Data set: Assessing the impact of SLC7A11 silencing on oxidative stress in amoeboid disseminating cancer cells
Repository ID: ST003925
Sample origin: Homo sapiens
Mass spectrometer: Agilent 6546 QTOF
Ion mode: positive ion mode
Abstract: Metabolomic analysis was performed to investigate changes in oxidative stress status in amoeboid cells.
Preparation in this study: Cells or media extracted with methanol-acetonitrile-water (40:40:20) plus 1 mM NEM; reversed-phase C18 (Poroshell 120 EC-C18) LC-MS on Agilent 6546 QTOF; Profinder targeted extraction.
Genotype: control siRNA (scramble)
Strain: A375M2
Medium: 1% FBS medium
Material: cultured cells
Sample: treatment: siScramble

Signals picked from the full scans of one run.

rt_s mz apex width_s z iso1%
421 165.054 1.3e5 5 1 11
421 182.081 7.9e4 5 1 15
421 147.044 6.4e4 5 1 12
421 109.063 4.0e4 6 - -
421 121.064 3.9e4 5 1 8
422 136.075 4.5e5 5 1 10
422 123.044 2.8e5 5 1 8
422 119.049 1.3e5 5 1 9
425 412.862 3.4e4 224 - -
427 346.012 6.4e4 9 1 11
428 132.102 1.5e5 24 1 8
429 524.191 5.0e4 8 1 28
431 281.124 2.3e5 6 1 17
431 235.118 1.4e5 6 1 14
432 279.094 7.0e4 8 1 13
432 257.112 6.4e4 8 - -
433 295.139 4.5e4 7 1 13
435 204.039 3.5e4 8 1 10
436 165.031 7.0e4 5 1 6
436 109.005 3.0e4 6 - -
438 267.094 9.6e4 15 1 15
438 245.113 7.6e4 20 1 16
438 171.112 3.2e4 18 1 13
439 199.107 2.1e5 19 1 12
439 181.097 9.7e4 16 1 11
439 100.075 5.2e4 18 1 7
441 184.042 7.8e4 7 1 10
441 230.057 3.7e4 11 - -
442 195.112 1.6e6 15 1 12
442 263.100 1.5e6 6 1 13
442 241.118 4.2e5 15 1 15
442 209.091 1.3e5 7 - -
442 255.097 8.6e4 7 1 17
442 273.107 6.8e4 7 1 13
442 295.089 5.7e4 7 - -
442 503.210 5.5e4 6 1 26
442 130.050 2.7e4 9 - -
447 204.039 1.4e5 7 1 6
447 218.138 8.2e4 6 1 12
447 165.030 6.2e4 7 1 7
447 182.057 3.3e4 6 - -
448 109.004 3.3e4 6 - -
450 247.074 3.5e5 7 1 12
450 201.069 2.6e5 7 1 10
450 126.055 1.7e5 22 1 8
450 158.026 1.6e5 8 1 9
450 269.056 6.6e4 8 - -
450 503.209 3.5e4 4 - -
450 460.984 2.8e4 7 - -
451 230.047 4.8e5 7 1 12
451 212.037 8.4e4 8 1 11
451 202.052 7.2e4 7 1 11
451 273.107 6.9e4 7 1 14
451 113.005 6.0e4 8 1 5
451 128.070 3.3e4 9 - -
452 227.102 1.2e5 8 1 13
452 295.089 8.4e4 6 1 13
456 197.128 3.4e4 7 1 14
457 235.074 3.4e5 8 1 11
457 396.259 1.9e5 7 1 24
457 218.047 8.3e4 16 1 10
457 110.026 4.0e4 7 - -
458 257.056 2.4e5 17 1 11
458 190.016 3.5e4 8 1 8
464 408.259 4.4e4 6 1 30
464 116.941 3.1e4 60 - -
468 118.920 8.9e4 59 - -
470 396.259 1.1e5 9 1 27
471 102.925 3.0e4 60 - -
475 195.112 1.1e6 10 1 12
475 241.118 3.6e5 10 1 15
475 263.099 2.5e5 6 1 14
475 119.072 6.0e4 10 - -
475 102.046 4.6e4 11 - -
476 120.080 5.3e6 11 1 9
476 103.054 1.4e6 11 1 10
476 107.049 3.0e5 11 1 9
476 105.044 2.1e5 11 1 8
476 166.086 2.1e5 10 1 13
476 131.049 1.0e5 11 1 13
476 105.069 5.5e4 11 - -
476 379.996 4.5e4 10 1 11
476 118.065 4.0e4 11 - -
476 121.091 3.5e4 13 - -
476 149.059 3.4e4 11 - -
476 121.064 3.0e4 11 1 14
480 217.104 4.3e4 10 1 10
481 120.094 2.0e5 5 - -
482 220.117 4.5e5 5 1 11
482 202.107 1.0e5 9 1 11
482 184.096 6.6e4 10 1 12
483 434.027 6.1e4 8 - -
483 258.064 5.8e4 9 1 12
483 264.081 4.9e4 8 1 11
483 456.008 2.7e4 8 1 17
486 453.317 3.5e4 5 1 24
488 242.099 3.1e6 10 1 11
488 461.209 3.4e5 5 1 21
491 433.180 5.7e5 16 - -
491 202.072 1.1e5 16 - -
491 184.042 3.7e4 16 - -
491 437.139 3.5e4 16 - -
492 887.248 1.1e5 17 - -
492 306.100 6.1e4 6 - -
493 1041.230 4.2e4 17 - -
494 1079.176 3.0e4 18 - -
495 595.189 5.5e4 15 1 27
497 433.138 1.2e7 17 1 23
497 201.068 1.0e6 16 - -
497 865.268 9.6e5 15 1 39
497 158.026 4.3e5 16 1 9
497 370.105 1.8e5 17 1 22
497 434.167 1.5e5 9 - -
497 267.079 1.3e5 16 1 16
497 434.185 1.2e5 16 - -
497 416.111 1.1e5 17 1 23
497 330.111 1.0e5 17 1 17
497 113.005 1.0e5 17 - -
497 126.054 9.0e4 17 - -
497 1297.396 6.9e4 15 1 66
497 203.064 5.6e4 16 1 13
497 312.100 4.9e4 16 1 16
497 435.179 4.8e4 16 1 17
498 304.095 2.2e6 17 1 15
498 358.106 1.2e6 16 1 16
498 287.069 5.0e5 16 1 14
498 212.037 2.2e5 17 1 12
498 128.070 9.9e4 16 - -
498 434.249 7.5e4 15 1 33
498 415.127 7.0e4 17 1 39
498 186.058 4.8e4 16 1 13
498 888.250 4.6e4 17 - -
498 202.052 3.4e4 16 - -
498 127.062 3.2e4 16 - -
498 433.383 2.8e4 16 - -
498 130.049 2.8e4 16 - -
499 286.085 5.1e4 10 - -
500 903.214 5.4e4 17 1 41
503 455.119 8.7e5 19 1 18
503 471.086 8.0e4 19 - -
504 647.047 9.3e4 10 - -
507 261.130 8.5e4 7 1 14
509 158.960 8.8e4 23 - -
509 136.061 4.5e4 6 1 7
509 428.827 2.7e4 23 - -
510 384.771 3.1e4 6 2 48
511 196.907 1.4e5 21 1 2
512 176.970 5.4e4 22 - -
513 828.085 3.0e4 6 3 93
514 102.925 3.2e4 21 - -
516 118.920 8.9e4 21 - -
516 173.080 6.1e4 11 1 10
517 232.153 4.2e5 10 1 14
517 214.917 1.6e5 23 1 2
517 390.880 5.5e4 21 - -
519 116.941 3.4e4 20 - -
521 823.257 3.7e4 5 1 79
522 823.592 9.2e4 6 3 90
522 706.081 8.5e4 5 - -
522 823.425 7.8e4 5 3 133
522 706.224 7.5e4 6 - -
522 706.367 6.9e4 5 - -
522 705.938 6.3e4 5 - -
522 988.309 5.0e4 6 - -
522 706.511 4.5e4 5 - -
522 988.109 4.5e4 6 1 16
522 987.908 3.6e4 6 1 32
522 988.510 3.5e4 6 - -
528 181.074 3.1e4 11 - -
529 180.063 4.3e6 11 1 9
529 124.991 1.0e5 10 1 6
529 393.972 9.1e4 10 - -
529 305.156 8.5e4 7 1 16
529 112.039 5.4e4 10 - -
529 356.013 4.7e4 9 1 23
529 353.980 4.3e4 10 1 12
530 126.054 1.8e6 11 1 8
530 113.023 1.2e6 11 1 6
530 242.033 3.0e5 10 1 11
530 371.991 2.2e5 10 1 12
530 226.055 1.3e5 10 1 21
530 196.027 1.3e5 9 1 9
530 177.054 7.9e4 8 2 21
530 399.106 6.7e4 9 - -
530 220.934 6.2e4 12 - -
530 284.009 3.7e4 9 2 21
530 109.013 3.0e4 9 1 16
532 205.096 1.3e5 7 1 13
532 158.080 7.1e4 8 - -
533 188.070 8.6e5 8 1 12
533 146.059 2.7e5 8 1 11
533 144.080 1.7e5 8 1 12
533 118.065 1.7e5 8 1 9
533 132.080 1.1e5 8 1 10
533 159.091 9.3e4 8 1 12
533 143.072 9.2e4 8 - -
533 117.057 7.1e4 8 - -
533 115.054 6.5e4 8 1 13
533 170.059 6.2e4 8 1 19
533 142.065 5.3e4 8 - -
